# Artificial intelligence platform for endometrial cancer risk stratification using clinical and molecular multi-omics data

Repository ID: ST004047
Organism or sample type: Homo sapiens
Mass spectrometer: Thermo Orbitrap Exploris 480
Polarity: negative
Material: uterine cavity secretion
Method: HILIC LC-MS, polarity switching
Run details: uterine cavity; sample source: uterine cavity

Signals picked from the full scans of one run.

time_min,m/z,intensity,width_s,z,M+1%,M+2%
3.24,202.108,1.1e7,4,1,8,-
3.26,152.002,1.9e9,3,1,3,4
3.26,166.018,1.6e8,3,1,5,4
3.26,196.028,3.1e7,3,1,5,4
3.26,106.981,2.6e7,3,-,-,-
3.26,178.018,2.4e7,3,1,5,4
3.26,326.994,2.3e7,3,-,-,-
3.26,153.002,1.3e7,3,-,-,-
3.26,80.965,8.1e6,3,-,-,-
3.26,188.035,7.1e6,4,1,14,-
3.26,209.961,6.4e6,3,-,-,-
3.27,134.895,3.4e7,7,-,-,-
3.27,126.905,2.3e7,3,-,-,-
3.27,220.003,1.6e7,3,1,7,-
3.27,136.892,1.1e7,6,-,-,-
3.27,315.175,7.1e6,6,1,17,-
3.28,157.037,1.7e7,9,1,4,-
3.28,369.156,1.2e7,6,1,20,-
3.29,103.040,1.2e8,6,1,4,1
3.29,92.928,1.4e7,7,-,-,-
3.29,122.976,1.3e7,11,-,-,-
3.30,386.212,6.6e6,6,1,21,-
3.31,300.040,3.0e7,11,-,-,-
3.32,181.051,3.5e7,7,1,11,-
3.32,449.255,5.7e6,5,1,28,-
3.34,510.253,5.9e6,5,1,37,-
3.36,181.029,3.0e7,7,1,4,5
3.36,305.055,6.2e6,7,1,12,30
3.36,115.004,6.1e6,13,-,-,-
3.39,158.082,2.9e7,7,1,8,-
3.39,129.019,1.1e7,9,1,6,-
3.39,178.051,1.0e7,6,1,10,-
3.39,153.067,7.2e6,6,1,8,-
3.40,134.047,1.4e7,26,1,6,-
3.41,558.334,1.8e7,9,-,-,-
3.41,885.549,1.4e7,5,-,-,-
3.41,231.077,8.7e6,9,1,15,-
3.41,560.330,5.7e6,10,1,30,-
3.42,556.318,6.3e6,7,1,32,-
3.43,89.024,1.0e7,24,-,-,-
3.45,188.093,6.0e6,6,1,10,-
3.46,857.518,7.0e6,4,1,49,-
3.46,685.529,6.3e6,5,1,40,-
3.47,464.315,2.7e7,4,1,24,5
3.47,176.039,1.5e7,7,-,-,-
3.47,139.985,1.0e7,7,-,-,-
3.49,530.302,2.0e7,11,1,27,32
3.49,462.299,1.7e7,4,1,26,-
3.51,126.905,1.0e7,3,-,-,-
3.53,436.283,5.2e7,3,1,23,4
3.53,885.549,2.7e7,5,1,51,-
3.53,834.529,1.4e7,5,1,55,29
3.53,883.533,9.2e6,5,1,44,-
3.53,195.103,6.0e6,11,1,14,-
3.54,98.025,5.6e7,24,-,-,-
3.54,508.341,4.6e7,5,1,27,6
3.54,239.092,1.7e7,11,-,-,-
3.54,810.529,1.1e7,5,1,44,20
3.54,190.054,7.0e6,6,1,8,-
3.58,464.315,4.4e7,6,1,24,4
3.58,857.518,9.7e6,6,1,50,-
3.59,462.299,2.6e7,5,1,26,-
3.59,138.056,1.7e7,6,1,7,-
3.59,163.061,1.2e7,9,1,7,-
3.59,199.038,1.2e7,7,1,7,38
3.62,223.082,1.9e7,9,-,-,-
3.63,436.283,8.4e7,5,1,23,3
3.63,283.264,1.4e7,7,1,19,-
3.63,300.067,9.1e6,18,-,-,-
3.63,558.334,9.0e6,5,1,28,31
3.63,528.309,8.4e6,7,1,30,-
3.63,602.346,6.6e6,5,1,38,-
3.64,508.341,7.0e7,5,1,29,5
3.64,582.377,6.1e7,5,1,29,7
3.64,262.093,5.8e6,15,1,13,-
3.65,506.325,3.1e7,5,1,30,-
3.65,580.362,2.5e7,5,1,31,-
3.65,89.024,9.8e6,4,-,-,-
3.65,281.249,6.8e6,12,1,25,5
3.66,298.070,2.9e7,18,1,12,-
3.66,101.024,5.9e6,3,-,-,-
3.68,504.310,2.7e7,5,1,27,-
3.68,578.346,2.4e7,5,1,32,-
3.68,244.083,1.4e7,18,-,-,-
3.68,279.233,6.3e6,26,1,20,-
3.69,530.302,1.3e7,5,1,26,31
3.70,255.233,2.4e7,7,1,17,-
3.70,524.278,1.3e7,5,1,31,-
3.71,554.346,1.4e8,5,1,29,6
3.71,500.278,2.8e7,5,1,29,-
3.72,480.309,2.5e8,6,1,26,5
3.73,89.024,9.6e6,3,-,-,-
3.74,478.294,6.8e7,5,1,25,-
3.74,151.026,3.6e7,8,1,6,-
3.74,126.905,8.1e6,3,-,-,-
3.78,144.067,1.5e7,6,1,6,-
3.79,452.278,8.9e7,5,1,24,4
3.79,476.278,2.1e7,5,1,26,-
3.82,101.024,6.5e6,11,-,-,-
3.84,448.307,6.2e6,7,1,31,4
3.88,267.073,2.1e8,8,1,11,1
3.88,557.136,6.6e6,7,1,25,7
3.92,89.024,5.3e8,3,1,3,-
3.95,89.024,8.5e8,3,1,3,1
3.95,221.012,3.3e7,7,-,-,-
3.95,293.033,9.2e6,6,1,11,-
3.98,219.019,6.2e6,8,1,6,-
4.00,201.038,9.2e6,9,1,7,-
4.01,89.024,8.2e8,4,1,0,1
4.01,187.042,1.7e7,7,1,7,-
4.04,263.104,6.2e6,6,1,17,-
4.05,132.012,7.5e6,3,1,6,5
4.13,89.024,1.3e8,5,-,-,-
4.16,189.040,2.0e7,7,1,8,1
4.17,103.040,3.8e7,5,1,5,-
4.32,524.300,7.7e6,6,1,27,5
4.32,325.089,6.5e6,41,1,12,3
4.33,89.024,6.4e7,12,-,-,-
4.40,619.289,6.9e6,5,1,33,-
4.41,599.320,1.4e7,5,1,31,6
4.42,101.024,8.2e6,17,-,-,-
4.45,89.024,3.6e7,3,-,-,-
4.45,116.035,6.5e6,3,-,-,-
4.46,126.905,8.8e6,3,-,-,-
4.49,101.024,7.4e6,18,1,5,-
4.50,116.035,7.5e6,4,1,5,-
4.62,164.072,8.2e7,6,1,10,-
4.62,147.045,7.9e6,7,1,10,-
4.62,256.059,7.7e6,11,1,9,34
4.63,203.083,2.3e7,6,1,11,1
4.70,282.084,2.1e7,7,1,10,2
4.71,131.091,7.6e6,7,1,6,-
4.74,130.087,1.1e8,7,1,0,-
4.80,218.103,2.9e7,6,1,10,1
4.88,182.032,3.2e7,6,1,6,1
4.88,139.026,1.0e7,6,1,5,-
4.91,146.046,1.1e7,6,1,6,-
4.96,102.020,1.7e7,8,1,4,-
5.03,148.044,6.4e6,7,-,-,-
5.08,229.144,2.3e7,5,1,13,1
5.16,882.868,2.3e7,4,1,23,5
5.16,855.849,1.9e7,3,1,22,36
5.16,819.873,1.2e7,3,1,21,4
5.16,1002.911,7.1e6,3,1,28,6
5.17,1005.901,2.5e7,3,1,26,5
5.17,948.915,8.7e6,3,1,28,6
5.19,944.887,1.2e8,4,1,25,9
5.19,185.022,4.1e7,6,1,5,1
5.21,146.046,6.6e6,7,1,6,-
5.24,128.035,1.5e8,6,1,6,1
5.27,124.007,4.4e8,11,1,0,5
5.27,79.957,2.4e7,7,-,-,-
5.27,105.019,1.0e7,9,1,3,-
5.27,249.022,9.8e6,7,1,5,10
5.28,125.011,9.5e6,11,-,-,-
5.32,132.030,8.6e6,5,1,4,-
5.34,242.034,3.2e7,5,1,7,4
5.34,180.067,2.8e7,7,1,11,-
5.35,116.072,7.1e7,7,1,6,-
5.35,105.019,6.5e6,5,-,-,-
5.36,337.044,9.8e7,5,1,11,3
5.36,89.024,2.3e7,41,-,-,-
5.36,271.004,8.6e6,19,1,4,10
5.36,113.024,5.9e6,6,1,7,-
5.37,215.033,1.3e7,9,1,7,33
5.40,360.071,2.9e7,5,1,12,2
5.43,113.024,5.7e6,7,-,-,-
5.44,173.057,4.9e7,5,-,-,-
5.44,255.087,2.7e7,5,1,14,2
5.44,211.098,8.0e6,5,1,11,-
5.50,182.057,2.0e7,6,1,8,1
5.53,165.040,2.7e7,6,1,5,1
5.53,242.044,9.7e6,5,1,6,2
5.55,114.056,4.1e7,7,1,5,-
5.55,75.009,7.2e6,6,-,-,-
5.57,167.021,4.4e7,5,1,6,1
5.58,135.030,1.4e8,11,-,-,-
5.58,279.053,1.6e7,11,1,9,-
5.61,145.014,1.2e7,6,1,5,1
5.61,101.024,8.6e6,7,1,5,-
5.63,179.056,3.1e7,11,1,6,-
5.64,136.033,6.0e6,10,-,-,-
5.71,134.895,6.5e6,3,-,-,-
5.73,264.041,4.4e7,6,1,6,5
5.89,245.043,1.5e7,5,1,7,2
5.91,165.005,5.9e6,5,1,6,-
5.94,195.051,4.1e7,7,1,7,2
6.04,156.991,8.8e7,20,1,5,8
6.04,352.945,8.6e6,11,1,9,21
6.04,450.922,5.9e6,7,1,11,29
6.05,88.040,2.5e7,2,-,-,-
6.07,166.018,1.4e7,6,1,5,5
6.07,186.017,1.1e7,7,1,5,8
6.07,215.044,6.0e6,7,1,6,8
6.08,286.060,3.1e7,6,1,9,5
6.08,384.037,9.9e6,6,1,13,10
6.13,118.051,2.8e7,3,-,-,-
6.14,88.040,6.8e7,10,1,0,-
6.14,245.055,8.2e6,5,1,8,9
6.15,130.062,1.1e7,7,1,5,-
